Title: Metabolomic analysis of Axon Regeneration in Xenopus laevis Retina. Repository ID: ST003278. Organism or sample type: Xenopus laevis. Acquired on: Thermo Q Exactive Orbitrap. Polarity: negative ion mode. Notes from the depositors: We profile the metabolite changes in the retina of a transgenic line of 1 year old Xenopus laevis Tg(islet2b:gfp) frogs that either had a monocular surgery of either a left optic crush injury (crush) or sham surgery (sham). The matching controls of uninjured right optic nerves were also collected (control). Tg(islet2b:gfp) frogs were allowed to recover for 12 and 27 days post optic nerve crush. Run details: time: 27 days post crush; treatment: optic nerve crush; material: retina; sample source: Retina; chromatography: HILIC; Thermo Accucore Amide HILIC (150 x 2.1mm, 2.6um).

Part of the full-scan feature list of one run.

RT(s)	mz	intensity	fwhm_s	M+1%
312	152.8828	3.8e3	6	-
312	150.8857	3.3e3	6	-
312	119.9458	3.3e3	8	-
312	181.8992	3.2e3	9	-
312	203.7986	3.1e3	5	-
312	128.8770	2.7e3	5	-
312	238.8581	2.5e3	8	-
313	92.9267	1.9e4	4	-
313	92.0058	1.5e4	4	-
313	93.0066	7.5e3	12	-
313	219.8549	6.6e3	6	-
313	189.8574	5.5e3	8	-
313	84.9499	2.7e3	13	-
313	96.9588	2.6e3	12	-
316	132.8668	2.6e4	8	-
316	108.9008	1.9e4	6	-
316	134.8638	1.2e4	10	-
316	196.9464	5.9e3	7	-
317	118.9296	3.7e4	5	-
317	158.8458	2.8e4	4	-
317	172.8671	1.6e4	10	-
317	120.9267	1.2e4	6	-
317	136.8620	7.9e3	9	-
317	146.9376	7.7e3	5	-
317	126.8799	6.2e3	5	-
317	136.9088	5.0e3	9	-
317	202.8915	4.6e3	4	-
317	204.9436	4.5e3	22	-
317	173.0906	4.1e3	13	-
317	123.9009	3.6e3	12	-
317	120.9278	2.4e3	5	-
317	145.9407	2.4e3	12	-
317	166.8597	2.4e3	10	-
317	168.8568	2.3e3	10	-
318	92.0058	2.1e4	4	-
318	110.8978	1.1e4	12	-
318	212.9205	7.1e3	5	-
318	218.0931	5.5e3	9	-
318	186.9175	4.9e3	9	-
318	158.9901	4.9e3	7	-
318	264.9345	4.5e3	5	-
318	209.0676	3.9e3	9	-
318	274.8901	3.2e3	14	-
318	264.8612	3.1e3	8	-
318	270.8798	2.4e3	9	-
318	262.8478	2.4e3	8	-
318	192.8628	2.4e3	10	-
318	254.9057	2.3e3	21	-
321	102.9556	1.1e4	3	-
322	184.8858	2.2e3	12	-
328	128.9585	2.8e4	7	-
328	132.8668	9.7e3	6	-
328	134.8638	6.6e3	8	-
333	190.9278	1.3e4	4	-
335	162.8382	2.5e4	4	-
335	105.0181	5.1e3	4	-
338	215.0322	3.0e3	12	-
338	181.9653	2.3e3	8	-
341	180.9723	4.4e4	10	-
341	124.0063	1.8e4	6	-
341	221.0525	1.4e4	5	-
341	231.0814	1.2e4	5	-
341	190.9278	9.6e3	4	-
341	223.0496	6.7e3	9	-
341	257.9190	2.3e3	9	-
342	185.0756	3.0e3	10	-
348	80.9736	2.4e4	6	-
348	82.9706	8.4e3	4	-
348	92.0058	7.7e3	6	-
349	248.9604	1.9e4	5	-
349	316.9479	7.6e3	5	-
350	180.9723	3.6e4	3	-
350	128.9585	1.3e4	4	-
350	170.9434	8.5e3	5	-
350	238.9315	7.0e3	5	-
350	264.9346	4.8e3	5	-
357	124.0063	1.4e4	6	-
357	160.8412	1.3e4	5	-
357	127.0002	7.4e3	9	-
358	248.9604	3.9e4	6	5
358	80.9736	2.8e4	4	-
358	102.9556	2.8e4	6	-
358	128.9585	2.2e4	6	-
358	170.9434	1.5e4	6	-
358	316.9479	1.4e4	7	-
358	238.9315	1.3e4	6	-
358	231.0815	1.3e4	8	-
358	162.8382	1.2e4	5	-
358	221.0525	1.2e4	5	-
358	190.9278	1.0e4	4	-
358	104.9526	9.6e3	4	-
358	196.9464	9.1e3	6	-
358	264.9345	7.0e3	9	-
358	384.9355	6.7e3	8	-
358	170.8700	6.4e3	6	-
358	306.9193	6.2e3	5	-
358	191.9942	5.6e3	5	-
358	137.0081	5.3e3	5	-
358	132.8668	4.6e3	13	-
358	240.9286	4.5e3	15	-
358	223.0496	4.3e3	5	-
358	332.9221	4.2e3	15	-
358	172.9405	4.1e3	5	-
358	262.9762	4.1e3	14	-
358	194.9881	4.1e3	9	-
358	228.9026	4.0e3	12	-
358	180.8989	3.9e3	9	-
358	92.9267	3.8e3	15	-
358	164.8353	3.8e3	8	-
358	93.0067	3.7e3	17	-
358	189.9309	3.6e3	8	-
358	174.9553	3.6e3	12	-
358	299.0693	3.4e3	25	-
358	129.9747	3.4e3	7	-
358	374.9067	3.3e3	17	-
358	330.9638	3.3e3	12	-
358	257.9190	3.1e3	6	-
358	326.9035	3.1e3	7	-
358	225.0613	3.0e3	13	-
358	452.9230	3.0e3	12	-
358	254.9056	2.9e3	17	-
358	118.9296	2.8e3	15	-
358	91.0008	2.8e3	9	-
358	259.9823	2.8e3	8	-
358	181.9757	2.7e3	16	-
358	160.9146	2.6e3	9	-
358	134.8650	2.5e3	9	-
358	322.8930	2.5e3	7	-
358	398.9511	2.3e3	10	-
358	94.9238	2.3e3	18	-
369	248.9604	2.8e4	6	-
369	162.8382	2.3e4	6	-
369	221.0526	1.2e4	5	-
369	105.0181	1.1e4	3	-
369	128.9584	9.8e3	5	-
369	231.0815	9.2e3	5	-
369	127.0002	5.9e3	5	-
369	306.9193	5.6e3	5	-
369	134.8638	4.1e3	4	-
369	215.0324	3.6e3	4	-
369	257.9190	2.8e3	5	-
369	157.0109	2.8e3	8	-
369	230.8997	2.6e3	6	-
369	254.9056	2.5e3	9	-
369	158.8459	2.3e3	9	-
370	160.8412	2.6e4	5	-
370	172.0872	2.4e4	9	12
370	80.9736	2.2e4	3	-
370	102.9556	1.7e4	4	-
370	82.9706	1.4e4	8	-
370	190.9278	1.3e4	5	-
370	170.9434	1.3e4	5	-
370	316.9479	1.2e4	5	-
370	238.9315	1.1e4	6	-
370	164.8353	9.4e3	5	-
370	124.0063	8.2e3	6	-
370	170.8701	7.7e3	5	-
370	132.8668	7.5e3	5	-
370	258.9159	6.6e3	5	-
370	384.9356	5.6e3	6	-
370	196.9464	4.8e3	7	-
370	137.0081	4.3e3	4	-
370	172.8671	4.3e3	8	-
370	172.9405	3.6e3	6	-
370	248.8870	3.6e3	6	-
370	330.9638	3.1e3	5	-
370	129.9747	3.0e3	10	-
370	210.0613	2.8e3	13	-
370	326.9035	2.8e3	9	-
370	134.8646	2.7e3	3	-
370	130.0611	2.5e3	9	-
370	119.0339	2.5e3	16	-
374	80.9735	3.5e4	4	-
374	92.9267	6.0e3	8	-
374	89.0231	5.0e3	7	-
374	93.0066	4.8e3	7	-
374	82.9528	4.4e3	8	-
381	248.9604	3.7e4	6	-
381	172.0872	3.4e4	12	-
381	190.9278	2.1e4	9	-
381	316.9480	1.9e4	7	-
381	132.8667	1.8e4	4	-
381	128.9585	1.6e4	8	-
381	170.8700	1.6e4	8	-
381	238.9315	1.4e4	9	-
381	172.8671	1.0e4	10	-
381	127.0002	8.6e3	9	-
381	258.9159	8.1e3	13	-
381	180.8989	7.9e3	9	-
381	189.9309	7.9e3	10	-
381	384.9356	7.5e3	7	-
381	137.0081	6.8e3	8	-
381	231.0814	6.4e3	9	-
381	157.0109	5.4e3	7	-
381	129.9747	4.9e3	9	-
381	82.9705	4.4e3	3	-
381	204.9436	4.3e3	15	-
381	174.9553	4.1e3	12	-
381	332.9221	3.9e3	7	-
381	194.9881	3.9e3	9	-
